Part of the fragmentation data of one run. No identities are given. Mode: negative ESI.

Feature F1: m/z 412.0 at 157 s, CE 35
No.,Peak m/z,I
1,411.9,36
2,393.0,36
3,391.3,57
4,373.9,15
5,373.4,4
6,371.8,8
7,351.4,53
8,343.3,9
9,340.5,34
10,331.6,42
11,327.4,6
12,310.9,8
13,305.6,100
14,287.4,15
15,267.5,19
16,263.4,8
17,259.3,9
18,238.3,70
19,207.3,17
20,198.6,13
21,194.5,92
22,174.4,53
23,171.7,60
24,154.3,42
25,139.8,6
26,134.5,53
27,116.5,9

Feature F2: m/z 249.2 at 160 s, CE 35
No.,Peak m/z,I
1,249.2,9
2,228.4,100
3,204.3,22
4,188.4,25
5,164.2,38

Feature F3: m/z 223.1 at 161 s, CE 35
No.,Peak m/z,I
1,223.4,9
2,202.4,98
3,194.3,25
4,186.4,28
5,184.2,9
6,183.1,4
7,182.3,100
8,178.4,24
9,175.0,7
10,158.4,100
11,154.4,31
12,152.3,9
13,140.4,31
14,138.3,9
15,134.5,9
16,130.3,9
17,120.4,25
18,116.3,39
19,106.1,5

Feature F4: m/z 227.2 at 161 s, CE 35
No.,Peak m/z,I
1,227.4,8
2,206.4,28
3,198.4,7
4,196.7,9
5,186.3,51
6,182.4,30
7,178.4,10
8,168.6,7
9,166.6,8
10,164.2,44
11,163.2,4
12,162.4,47
13,143.0,6
14,142.3,100
15,140.2,3
16,138.5,3
17,136.1,3
18,135.1,11
19,134.1,3
20,128.2,6
21,122.1,3
22,120.2,4

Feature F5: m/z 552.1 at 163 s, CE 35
No.,Peak m/z,I
1,533.6,31
2,511.5,100
3,491.5,31
4,471.3,31
5,469.5,57
6,447.4,27
7,431.2,80
8,425.4,35
9,411.4,27
10,398.2,24
11,386.0,41
12,379.4,37
13,378.6,55
14,361.3,24
15,357.6,29
16,356.1,63
17,347.4,63
18,343.1,37
19,336.7,96
20,335.2,67
21,334.5,41
22,322.1,45
23,312.4,31
24,300.0,57
25,274.3,33
26,232.4,53
27,196.6,47
28,186.1,27

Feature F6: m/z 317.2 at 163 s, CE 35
No.,Peak m/z,I
1,298.9,7
2,298.3,52
3,296.4,31
4,276.8,41
5,276.2,28
6,272.3,7
7,270.5,20
8,256.5,26
9,256.1,72
10,236.5,26
11,234.2,54
12,232.8,44
13,231.9,28
14,230.7,19
15,228.5,22
16,222.5,39
17,216.3,6
18,212.4,100
19,210.5,46
20,208.6,67
21,206.0,19
22,204.5,22
23,192.3,69
24,186.5,33
25,170.4,22
26,168.4,20
27,164.4,28

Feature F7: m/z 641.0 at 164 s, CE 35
No.,Peak m/z,I
1,620.8,27
2,580.8,24
3,576.6,45
4,536.4,24
5,480.6,22
6,474.6,27
7,472.6,20
8,456.3,67
9,448.4,45
10,436.6,35
11,432.4,43
12,416.4,61
13,400.5,27
14,390.7,27
15,388.5,33
16,384.3,100
17,376.3,35
18,370.0,20
19,368.4,18
20,364.3,27
21,350.3,31
22,346.5,35
23,330.4,24
24,326.0,41
25,314.6,24
26,310.3,29
27,306.3,29
28,304.5,27

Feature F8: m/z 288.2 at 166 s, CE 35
No.,Peak m/z,I
1,288.5,3
2,268.2,3
3,267.2,11
4,248.4,6
5,242.1,3
6,241.4,32
7,239.8,4
8,235.1,3
9,234.3,64
10,233.3,82
11,232.3,100
12,223.4,9
13,221.9,10
14,219.2,5
15,215.4,8
16,207.3,4
17,203.6,6
18,201.4,4
19,133.5,15
20,133.1,9
21,132.4,29
22,130.7,6
23,116.3,5
24,114.3,94
25,112.2,9

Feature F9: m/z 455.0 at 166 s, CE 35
No.,Peak m/z,I
1,436.4,20
2,434.4,51
3,426.4,11
4,414.4,71
5,409.8,14
6,408.7,20
7,394.5,100
8,386.4,13
9,383.6,11
10,374.5,42
11,372.2,10
12,370.5,12
13,354.4,26
14,350.4,49
15,348.4,12
16,346.3,19
17,344.5,10
18,338.4,10
19,334.5,27
20,332.3,12
21,330.4,56
22,328.4,11
23,326.5,30
24,310.4,97
25,306.5,17
26,304.3,17
27,303.5,14
28,290.4,15

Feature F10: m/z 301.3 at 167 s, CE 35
No.,Peak m/z,I
1,301.7,31
2,282.3,7
3,280.3,100
4,260.4,68
5,255.2,8
6,254.5,31
7,252.3,31
8,240.6,51
9,236.5,33
10,232.5,48
11,220.2,19
12,218.2,10
13,216.4,44
14,214.8,12
15,214.1,10
16,212.4,28
17,210.2,9
18,198.4,54
19,196.3,55
20,186.6,14
21,176.4,55
22,171.0,14
23,156.8,17
24,150.4,11
25,146.4,35
26,132.3,30
27,124.2,7
28,120.2,5

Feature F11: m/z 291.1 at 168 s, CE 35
No.,Peak m/z,I
1,291.1,6
2,272.3,5
3,270.4,52
4,262.5,15
5,250.3,44
6,246.7,24
7,244.3,8
8,242.2,10
9,234.3,47
10,229.9,6
11,226.3,17
12,222.3,23
13,210.2,10
14,208.4,36
15,206.1,36
16,204.4,27
17,202.4,20
18,192.1,4
19,186.3,100
20,182.3,13
21,180.4,35
22,178.2,4
23,166.4,20
24,162.4,18
25,158.2,6
26,142.5,13
27,128.2,9
28,116.3,17

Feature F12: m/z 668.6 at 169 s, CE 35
No.,Peak m/z,I
1,668.6,100
2,648.6,26
3,628.6,22
4,608.7,19
5,588.4,11
6,568.2,20
7,544.4,15
8,524.4,30
9,504.5,16
10,502.5,14
11,484.5,14
12,466.6,17
13,464.4,18
14,450.3,23
15,444.5,20
16,442.4,15
17,430.4,11
18,420.4,17
19,416.4,11
20,414.3,10
21,410.3,9
22,404.8,11
23,382.3,10
24,362.4,23
25,348.5,20
26,336.4,12
27,330.4,17
28,298.5,9

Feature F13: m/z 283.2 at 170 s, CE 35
No.,Peak m/z,I
1,264.4,31
2,263.0,10
3,262.4,100
4,254.3,32
5,242.5,57
6,242.1,21
7,238.2,12
8,234.5,25
9,222.3,47
10,218.1,8
11,216.5,41
12,215.1,21
13,199.0,14
14,198.3,36
15,195.0,8
16,194.3,20
17,182.5,19
18,178.3,24
19,176.4,29
20,174.7,23
21,170.2,42
22,166.6,20
23,164.1,10
24,146.2,6
25,142.1,7
26,132.1,20
27,124.4,28
28,118.3,36

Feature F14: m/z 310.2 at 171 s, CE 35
No.,Peak m/z,I
1,310.1,53
2,292.0,5
3,291.4,29
4,289.3,68
5,274.2,13
6,269.6,24
7,263.4,21
8,249.3,8
9,245.4,29
10,225.7,5
11,221.6,29
12,213.5,13
13,205.4,16
14,203.8,26
15,164.5,5
16,155.6,32
17,136.8,71
18,136.1,100
19,135.4,47

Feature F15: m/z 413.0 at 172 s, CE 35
No.,Peak m/z,I
1,394.3,35
2,392.3,100
3,374.3,13
4,372.4,60
5,366.8,31
6,352.3,46
7,348.4,12
8,344.4,12
9,332.5,49
10,328.4,20
11,326.7,12
12,324.7,19
13,316.5,21
14,312.4,18
15,308.5,27
16,306.3,18
17,304.4,21
18,288.5,24
19,284.1,8
20,276.5,8
21,268.3,21
22,266.4,8
23,244.3,15
24,228.2,21
25,200.7,14
26,170.0,8
27,154.4,11
28,134.5,10

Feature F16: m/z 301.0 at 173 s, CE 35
No.,Peak m/z,I
1,282.3,3
2,280.3,100
3,272.3,16
4,261.2,11
5,260.4,99
6,254.7,44
7,254.2,11
8,252.2,8
9,240.3,54
10,236.5,22
11,232.4,75
12,230.3,8
13,216.4,30
14,214.2,13
15,208.2,5
16,198.3,73
17,196.4,76
18,190.2,3
19,186.5,17
20,176.4,28
21,162.4,15
22,160.0,4
23,154.8,7
24,152.9,3
25,136.6,18
26,132.3,16
27,126.3,14
28,112.3,21

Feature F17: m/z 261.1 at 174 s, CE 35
No.,Peak m/z,I
1,242.3,4
2,240.3,19
3,232.5,4
4,220.6,8
5,216.0,2
6,215.5,5
7,214.5,100
8,200.3,7
9,196.6,3
10,192.5,5
11,184.5,4
12,176.3,4
13,156.4,3
14,155.5,7
15,154.2,10
16,146.3,4
17,118.1,5
18,116.2,3

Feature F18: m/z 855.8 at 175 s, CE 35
No.,Peak m/z,I
1,809.3,100
2,715.8,39
3,603.6,78
4,564.5,28
5,475.4,33
6,455.4,39
7,449.9,33
8,429.4,33
9,423.5,11
10,406.5,67
11,196.7,22

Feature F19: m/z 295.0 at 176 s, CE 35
No.,Peak m/z,I
1,295.3,14
2,276.3,80
3,274.5,100
4,266.2,6
5,254.7,14
6,254.3,44
7,251.2,10
8,248.5,16
9,234.5,56
10,230.4,67
11,228.3,45
12,226.3,23
13,215.3,12
14,210.1,14
15,206.5,35
16,196.2,7
17,190.3,22
18,182.9,4
19,182.0,12
20,170.4,28
21,166.3,20
22,164.2,9
23,162.4,14
24,158.2,12
25,152.5,12
26,146.2,12
27,144.1,43
28,142.4,26

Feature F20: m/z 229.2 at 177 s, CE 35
No.,Peak m/z,I
1,210.3,30
2,208.4,100
3,200.6,9
4,198.4,18
5,188.3,57
6,182.9,9
7,182.4,12
8,180.3,75
9,167.1,7
10,166.4,55
11,164.4,9
12,160.3,41
13,155.8,11
14,142.2,14
15,122.4,37
16,116.4,37

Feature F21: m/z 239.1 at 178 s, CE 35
No.,Peak m/z,I
1,222.5,37
2,218.4,52
3,210.5,19
4,198.7,41
5,198.0,4
6,195.3,19
7,194.4,100
8,190.2,20
9,178.4,22
10,174.4,89
11,170.3,26
12,168.1,9
13,166.4,39
14,154.2,76
15,136.1,39
16,134.4,46
17,132.6,22
18,130.2,44
19,120.3,20

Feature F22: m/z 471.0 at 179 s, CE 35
No.,Peak m/z,I
1,450.3,100
2,434.3,27
3,430.3,54
4,410.4,53
5,406.5,15
6,402.6,15
7,390.5,66
8,386.4,22
9,384.6,18
10,380.4,15
11,370.3,20
12,368.2,19
13,366.5,45
14,350.7,14
15,348.5,14
16,346.4,70
17,328.5,32
18,326.6,54
19,322.4,53
20,318.6,16
21,312.5,15
22,310.4,14
23,306.4,59
24,304.3,14
25,302.2,16
26,298.3,37
27,182.9,14
28,170.3,28

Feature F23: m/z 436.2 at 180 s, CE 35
No.,Peak m/z,I
1,436.3,23
2,416.3,10
3,415.6,15
4,392.6,5
5,391.5,15
6,375.7,5
7,375.2,8
8,369.4,36
9,355.2,100
10,331.5,46
11,327.6,10
12,321.1,36
13,315.6,13
14,313.9,10
15,311.3,21
16,307.6,15
17,304.8,10
18,299.4,74
19,264.5,15
20,242.9,26
21,218.5,26
22,208.3,8
23,180.4,8
24,136.8,8

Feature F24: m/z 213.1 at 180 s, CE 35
No.,Peak m/z,I
1,198.2,5
2,197.3,100
3,192.4,62
4,184.3,10
5,172.4,17
6,168.7,14
7,168.1,7
8,164.3,15
9,152.4,8
10,150.4,18
11,148.3,4
12,144.4,12
13,141.1,11
14,140.2,4
15,136.1,4
16,124.5,10
17,116.3,4
18,114.3,6
19,100.0,3

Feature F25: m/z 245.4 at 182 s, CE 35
No.,Peak m/z,I
1,245.6,23
2,245.1,70
3,227.2,4
4,225.3,20
5,224.4,63
6,216.3,23
7,204.4,73
8,199.5,100
9,198.3,12
10,186.2,9
11,184.5,25
12,184.0,4
13,180.4,60
14,179.1,7
15,177.4,17
16,174.6,13
17,172.1,9
18,160.5,22
19,156.3,24
20,155.8,4
21,154.5,14
22,152.1,3
23,142.3,17
24,138.5,15

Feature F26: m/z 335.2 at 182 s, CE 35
No.,Peak m/z,I
1,316.4,13
2,315.3,12
3,314.4,100
4,298.3,24
5,294.5,23
6,274.3,6
7,270.4,14
8,266.0,3
9,254.4,15
10,248.7,11
11,246.3,4
12,234.3,6
13,233.7,5
14,230.5,28
15,222.3,5
16,220.3,18
17,218.6,13
18,211.1,5
19,210.4,26
20,206.3,25
21,204.3,23
22,202.3,10
23,186.4,56
24,182.6,24
25,170.6,41
26,168.5,19
27,142.7,26

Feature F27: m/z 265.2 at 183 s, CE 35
No.,Peak m/z,I
1,246.2,67
2,244.3,100
3,236.1,9
4,224.5,39
5,224.1,12
6,220.4,41
7,216.8,10
8,216.3,37
9,204.6,31
10,188.4,19
11,180.4,28
12,178.3,53
13,176.3,16
14,160.3,34
15,156.5,46
16,150.4,19
17,116.4,28
18,112.2,38
19,109.4,19

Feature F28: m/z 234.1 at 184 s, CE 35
No.,Peak m/z,I
1,215.3,100
2,213.0,5
3,197.4,7
4,193.6,4
5,190.8,4
6,189.4,5
7,187.4,17
8,185.2,4
9,174.0,5
10,139.4,7
11,136.2,6
12,134.2,14
13,131.3,5
14,117.8,2
15,105.4,10

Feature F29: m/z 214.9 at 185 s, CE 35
No.,Peak m/z,I
1,194.4,13
2,170.3,10
3,158.2,2
4,157.3,7
5,156.3,100
6,155.3,29
7,154.4,11

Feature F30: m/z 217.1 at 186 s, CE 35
No.,Peak m/z,I
1,198.7,16
2,198.1,6
3,196.4,100
4,190.0,5
5,189.4,19
6,188.4,23
7,177.0,4
8,176.2,27
9,172.4,15
10,170.4,22
11,168.4,12
12,167.1,9
13,166.3,26
14,156.3,61
15,152.3,80
16,148.5,18
17,148.1,6
18,132.3,54
19,128.5,18
20,112.2,17

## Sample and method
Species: Mus musculus
MS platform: ABI Sciex 5500 QTrap
Preparation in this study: Lens homogenized in PBS, chloroform/methanol extraction with NaCl phase separation, dried organic phase reconstituted in chloroform/methanol; reversed-phase C18 LC, negative mode on ABI Sciex 5500 QTrap (EMS with IDA, precursor scans).
Sample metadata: material: embryonic eye lens; genotype: wild type; method: EMS with IDA, negative mode, C18; time: embryonic day 18.5; sample source: Eye lens tissue
Title: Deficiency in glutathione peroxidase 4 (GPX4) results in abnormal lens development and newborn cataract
